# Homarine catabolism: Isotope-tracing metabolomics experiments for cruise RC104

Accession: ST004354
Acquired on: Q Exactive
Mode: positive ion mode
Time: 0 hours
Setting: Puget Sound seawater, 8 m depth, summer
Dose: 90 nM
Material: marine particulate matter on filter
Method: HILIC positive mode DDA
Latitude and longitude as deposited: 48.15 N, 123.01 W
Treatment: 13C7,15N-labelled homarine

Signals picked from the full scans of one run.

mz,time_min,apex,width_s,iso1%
142.048,19.61,1.4e4,17,-
229.199,19.61,9.7e3,273,-
254.999,19.61,8.4e3,19,-
495.883,19.61,8.2e3,37,-
642.887,19.61,6.6e3,10,-
327.943,19.61,6.6e3,20,-
127.098,19.63,2.2e4,37,-
523.895,19.63,1.5e4,87,-
176.122,19.63,9.6e3,50,-
268.977,19.63,8.1e3,27,-
198.001,19.63,7.6e3,36,-
112.095,19.63,6.7e3,12,-
198.009,19.66,3.3e4,39,-
123.394,19.66,1.1e4,39,-
138.969,19.66,9.9e3,75,-
163.075,19.66,7.5e3,35,-
103.551,19.66,6.8e3,39,-
128.107,19.66,6.7e3,17,-
124.097,19.68,7.5e3,9,-
280.002,19.68,6.6e3,17,-
221.987,19.68,6.6e3,20,-
283.954,19.71,7.4e3,100,-
117.102,19.73,7.6e3,72,-
361.919,19.73,6.6e3,40,-
151.096,19.73,6.6e3,15,-
123.015,19.76,8.6e3,37,-
187.126,19.76,8.4e3,16,-
309.954,19.76,8.1e3,62,-
252.144,19.76,7.5e3,52,-
234.134,19.78,6.8e3,7,-
172.116,19.80,8.5e3,77,-
104.049,19.80,8.2e3,42,-
229.072,19.83,8.4e3,65,-
416.978,19.83,8.3e3,109,-
253.952,19.83,8.1e3,79,-
208.169,19.83,6.7e3,32,-
142.048,19.85,1.3e4,12,-
244.191,19.85,8.6e3,29,-
300.965,19.85,7.6e3,9,-
354.977,19.88,7.8e3,47,-
101.079,19.90,7.3e3,49,-
142.004,19.92,1.1e4,206,-
192.954,19.92,8.7e3,24,-
214.971,19.92,7.4e3,36,-
89.080,19.92,6.9e3,10,-
156.982,19.95,2.5e4,24,-
60.058,19.95,6.7e3,14,-
122.970,19.97,7.5e3,26,-
145.019,19.97,6.8e3,18,-
451.893,19.97,6.7e3,7,-
142.048,19.99,1.4e4,10,-
105.074,20.01,7.6e3,39,-
331.010,20.01,6.9e3,42,-
303.959,20.04,1.1e4,65,-
374.962,20.04,7.4e3,20,-
330.975,20.04,7.0e3,20,-
663.860,20.09,9.6e3,29,-
230.084,20.09,7.6e3,7,-
315.003,20.09,7.3e3,27,-
144.102,20.09,7.0e3,16,-
128.071,20.11,8.8e3,22,-
112.095,20.11,7.1e3,46,-
324.968,20.11,6.8e3,30,-
238.035,20.13,7.5e3,7,-
95.019,20.13,6.9e3,22,-
123.394,20.16,8.2e3,17,-
102.067,20.18,8.4e3,10,-
295.978,20.18,7.6e3,22,-
118.123,20.18,7.0e3,19,-
286.985,20.18,6.8e3,42,-
193.133,20.18,6.5e3,55,-
290.269,20.18,6.5e3,10,-
102.013,20.21,7.6e3,47,-
214.902,20.21,7.1e3,20,-
256.975,20.26,7.3e3,37,-
200.045,20.26,6.9e3,27,-
165.064,20.28,4.8e4,33,-
199.996,20.28,1.0e4,23,-
224.987,20.28,1.0e4,7,-
178.963,20.28,9.1e3,49,-
289.958,20.28,8.0e3,120,-
132.102,20.28,7.1e3,19,-
232.114,20.28,6.7e3,17,-
168.050,20.30,1.2e4,107,-
180.997,20.30,7.0e3,72,-
62.982,20.33,1.1e4,76,-
244.934,20.33,9.3e3,122,-
183.081,20.33,8.6e3,57,-
345.915,20.33,8.3e3,58,-
396.093,20.35,8.4e3,25,-
519.888,20.35,6.9e3,16,-
203.956,20.35,6.8e3,24,-
106.038,20.38,8.5e3,16,-
178.123,20.38,8.5e3,32,-
642.887,20.38,6.6e3,10,-
111.541,20.40,9.8e3,23,-
558.917,20.40,9.6e3,107,-
416.978,20.40,9.5e3,70,-
179.054,20.40,8.5e3,41,-
268.977,20.40,7.7e3,37,-
